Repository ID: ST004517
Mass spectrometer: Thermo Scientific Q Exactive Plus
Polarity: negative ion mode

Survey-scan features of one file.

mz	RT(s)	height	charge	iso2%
497.3128	559	9.7e4	-	-
1015.5942	560	1.4e5	1	16
661.2883	561	4.9e5	1	10
526.2482	561	1.2e5	1	-
605.2820	562	3.3e5	1	8
603.2832	562	1.5e5	1	-
257.0824	563	1.9e5	1	-
146.9661	563	6.1e5	-	-
489.2170	563	1.2e5	1	-
651.2875	564	1.0e6	-	-
575.2352	564	3.5e5	1	7
619.3142	564	2.1e5	1	-
269.1399	564	1.2e5	1	-
668.2777	564	1.1e5	1	-
587.2883	564	2.4e5	1	-
221.0822	565	1.2e5	1	-
431.2113	565	1.0e5	1	-
358.1698	565	9.0e4	1	-
385.0934	565	9.0e4	1	-
287.0565	565	2.3e5	1	-
445.1905	566	4.1e5	1	-
310.1201	566	9.2e4	1	-
234.1138	567	2.8e5	1	-
393.1956	567	1.5e5	1	-
1059.6216	567	1.4e5	1	20
665.2671	567	1.4e5	1	-
468.2144	567	1.1e5	1	-
239.0928	567	1.1e5	-	-
611.2857	568	6.8e5	1	9
689.2276	568	2.3e5	1	23
89.0245	569	7.3e5	-	-
625.2803	569	3.0e5	1	34
657.2906	569	2.8e5	1	12
201.1134	569	8.1e5	1	-
674.3196	569	3.6e5	1	9
131.0714	569	1.8e5	-	-
467.2655	569	1.4e5	1	-
147.3275	569	1.1e5	-	-
421.2598	569	1.0e5	1	-
649.3080	570	3.5e5	1	12
674.2807	570	1.5e5	1	-
527.3235	570	1.0e5	1	-
512.2686	571	1.2e5	1	-
567.3175	572	1.5e5	1	-
695.3131	572	1.0e6	1	8
587.2878	572	3.9e5	1	-
272.0931	572	3.9e5	1	-
712.3037	572	1.0e5	1	-
619.2608	573	2.9e5	1	8
1103.6280	573	1.3e5	1	20
285.0408	574	1.7e5	1	-
146.9660	575	5.9e5	-	-
603.2829	575	1.1e5	1	-
565.3231	576	1.1e5	1	-
460.1731	577	1.1e5	1	-
146.9661	577	6.4e5	-	-
431.2114	577	1.9e5	1	-
364.0314	577	1.3e5	1	-
499.3282	578	3.5e5	1	5
529.3389	578	1.2e5	1	-
429.1956	579	3.2e5	1	-
693.3344	579	2.3e5	1	8
277.1084	579	3.6e5	1	-
413.2549	579	2.8e5	1	-
1147.6558	579	1.3e5	1	19
413.2008	580	1.4e5	1	-
303.2181	580	1.0e5	1	-
603.2832	580	9.3e4	1	-
375.1817	580	8.8e4	1	-
739.3400	581	8.6e5	1	11
515.2692	581	1.2e5	1	-
229.1448	581	1.2e5	1	-
503.3386	581	9.0e4	1	-
663.2877	582	2.6e5	1	8
301.2024	582	1.6e5	1	-
359.1141	584	1.2e5	1	-
527.3231	584	1.4e5	1	-
418.2815	584	1.1e5	1	-
460.1729	584	1.0e5	1	-
1191.6830	585	9.1e4	1	23
653.3396	585	1.8e5	1	8
737.3606	586	2.1e5	1	8
289.1561	586	1.4e5	1	-
89.0246	586	7.0e5	-	-
307.0728	586	1.4e5	1	-
273.1712	586	1.1e5	1	-
672.3065	587	1.3e5	1	-
453.2865	588	9.7e4	1	-
513.3439	588	2.1e5	1	7
783.3890	588	7.9e5	1	11
269.1399	588	1.7e5	1	-
515.2691	588	8.9e4	1	-
499.3283	589	1.9e5	1	7
587.2882	589	1.1e5	1	-
445.1905	590	3.6e5	1	3
707.3138	590	2.3e5	1	9
545.2796	590	1.5e5	1	-
359.0811	590	1.0e5	1	-
413.2548	591	7.9e5	1	3
466.1987	591	2.1e5	1	-
